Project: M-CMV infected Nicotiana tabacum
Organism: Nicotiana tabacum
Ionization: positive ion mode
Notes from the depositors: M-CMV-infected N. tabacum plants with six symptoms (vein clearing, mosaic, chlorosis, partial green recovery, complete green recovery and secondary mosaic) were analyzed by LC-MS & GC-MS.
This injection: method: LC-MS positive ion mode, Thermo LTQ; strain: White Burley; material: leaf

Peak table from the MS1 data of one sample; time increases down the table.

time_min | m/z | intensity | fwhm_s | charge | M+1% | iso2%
0.02 | 154.8 | 3.8e5 | 2 | 1 | 6 | -
0.02 | 136.9 | 2.7e5 | 2 | - | - | -
0.02 | 182.9 | 8.9e4 | 2 | - | - | -
0.02 | 164.9 | 8.3e4 | 2 | - | - | -
0.53 | 184.1 | 2.1e5 | 5 | - | - | -
0.54 | 194.1 | 8.0e4 | 3 | - | - | -
0.55 | 122.9 | 4.6e6 | 5 | 1 | 16 | 15
0.55 | 138.8 | 3.8e6 | 5 | 1 | 2 | 2
0.55 | 166.8 | 3.7e6 | 5 | 1 | 3 | -
0.55 | 150.9 | 1.9e6 | 5 | - | - | -
0.55 | 146.1 | 1.3e6 | 5 | 1 | 12 | -
0.55 | 136.8 | 1.0e6 | 5 | - | - | -
0.55 | 120.9 | 8.6e5 | 5 | - | - | -
0.55 | 218.9 | 8.0e5 | 5 | 1 | 25 | -
0.55 | 234.7 | 7.7e5 | 5 | 1 | 16 | 19
0.55 | 105.0 | 6.6e5 | 5 | 1 | 14 | 15
0.55 | 148.9 | 4.9e5 | 5 | - | - | -
0.55 | 152.0 | 4.9e5 | 5 | - | - | -
0.55 | 220.9 | 2.4e5 | 5 | - | - | -
0.55 | 119.0 | 2.4e5 | 5 | - | - | -
0.55 | 134.9 | 2.0e5 | 5 | - | - | -
0.55 | 180.2 | 1.8e5 | 6 | - | - | -
0.55 | 133.0 | 1.6e5 | 5 | - | - | -
0.55 | 178.9 | 1.5e5 | 5 | - | - | -
0.55 | 216.8 | 8.5e4 | 5 | - | - | -
0.55 | 164.3 | 7.3e4 | 6 | - | - | -
0.55 | 264.5 | 7.3e4 | 2 | - | - | -
0.55 | 246.9 | 6.8e4 | 5 | - | - | -
0.55 | 183.0 | 6.5e4 | 2 | - | - | -
0.55 | 348.5 | 6.5e4 | 5 | - | - | -
0.55 | 176.9 | 6.0e4 | 5 | - | - | -
0.55 | 212.4 | 5.9e4 | 2 | - | - | -
0.55 | 155.7 | 5.6e4 | 4 | - | - | -
0.56 | 152.8 | 7.1e5 | 5 | - | - | -
0.56 | 164.9 | 3.6e5 | 5 | - | - | -
0.56 | 234.2 | 3.0e5 | 4 | - | - | -
0.56 | 232.8 | 2.2e5 | 4 | - | - | -
0.56 | 362.6 | 6.2e4 | 5 | - | - | -
0.56 | 134.2 | 6.0e4 | 4 | - | - | -
0.56 | 474.9 | 5.8e4 | 5 | 1 | 47 | -
0.57 | 166.2 | 5.9e5 | 5 | - | - | -
0.57 | 250.7 | 2.6e5 | 5 | - | - | -
0.57 | 184.8 | 2.3e5 | 5 | - | - | -
0.57 | 89.1 | 2.2e5 | 4 | - | - | -
0.57 | 248.8 | 1.6e5 | 5 | - | - | -
0.57 | 250.0 | 1.2e5 | 3 | - | - | -
0.57 | 262.8 | 1.1e5 | 4 | - | - | -
0.57 | 278.6 | 9.1e4 | 4 | - | - | -
0.57 | 142.9 | 9.1e4 | 5 | - | - | -
0.57 | 208.8 | 8.5e4 | 5 | - | - | -
0.57 | 180.7 | 5.6e5 | 5 | - | - | -
0.57 | 194.8 | 4.6e5 | 5 | - | - | -
0.57 | 156.7 | 2.9e5 | 5 | - | - | -
0.60 | 186.9 | 7.3e4 | 3 | - | - | -
0.61 | 321.0 | 1.2e5 | 2 | 1 | 16 | -
0.61 | 337.0 | 8.9e4 | 2 | - | - | -
0.62 | 420.9 | 7.3e4 | 2 | - | - | -
0.62 | 404.8 | 6.7e4 | 2 | - | - | -
0.62 | 84.9 | 6.6e4 | 4 | - | - | -
0.63 | 458.6 | 2.8e5 | 3 | - | - | -
0.63 | 290.9 | 9.2e5 | 2 | 1 | 5 | -
0.63 | 206.9 | 8.1e5 | 2 | - | - | -
0.63 | 168.8 | 6.3e5 | 2 | - | - | -
0.63 | 542.7 | 5.0e5 | 2 | - | - | -
0.63 | 374.7 | 4.3e5 | 2 | - | - | -
0.63 | 292.9 | 3.0e5 | 2 | 1 | 8 | 12
0.63 | 626.6 | 1.8e5 | 2 | - | - | -
0.63 | 376.8 | 1.7e5 | 2 | - | - | -
0.63 | 628.7 | 1.3e5 | 2 | - | - | -
0.63 | 710.6 | 1.1e5 | 2 | 1 | 32 | -
0.63 | 712.6 | 9.3e4 | 2 | 1 | 23 | -
0.63 | 794.5 | 7.8e4 | 2 | - | - | -
0.63 | 546.7 | 7.4e4 | 2 | - | - | -
0.63 | 548.7 | 5.7e4 | 2 | - | - | -
0.63 | 716.7 | 5.6e4 | 1 | - | - | -
0.64 | 209.0 | 2.9e5 | 2 | 1 | 8 | 12
0.64 | 544.8 | 2.2e5 | 3 | 1 | 10 | -
0.64 | 460.9 | 1.5e5 | 2 | 1 | 11 | 24
0.64 | 534.8 | 8.1e4 | 1 | 1 | 18 | -
0.65 | 160.0 | 9.9e5 | 1 | 1 | 6 | -
0.65 | 113.0 | 1.5e5 | 1 | - | - | -
0.65 | 280.9 | 1.2e5 | 1 | - | - | -
0.65 | 196.9 | 1.0e5 | 2 | - | - | -
0.65 | 366.9 | 9.4e4 | 2 | - | - | -
0.65 | 618.7 | 7.8e4 | 1 | 1 | 15 | -
0.65 | 114.9 | 7.8e4 | 1 | - | - | -
0.65 | 450.9 | 7.7e4 | 4 | - | - | -
0.65 | 448.9 | 6.8e4 | 1 | - | - | -
0.65 | 198.9 | 6.6e4 | 2 | - | - | -
0.65 | 325.4 | 6.0e4 | 1 | - | - | -
0.65 | 122.0 | 2.6e6 | 1 | - | - | -
0.65 | 133.0 | 2.5e6 | 1 | - | - | -
0.65 | 170.9 | 9.4e5 | 1 | 1 | 8 | 13
0.65 | 185.0 | 3.0e5 | 1 | - | - | -
0.65 | 175.1 | 1.6e5 | 1 | - | - | -
0.65 | 263.2 | 1.4e5 | 1 | - | - | -
0.65 | 379.0 | 7.5e4 | 2 | - | - | -
0.65 | 156.1 | 5.8e4 | 1 | - | - | -
0.66 | 147.1 | 2.4e6 | 3 | - | - | -
0.66 | 225.1 | 1.0e6 | 1 | 1 | 13 | 2
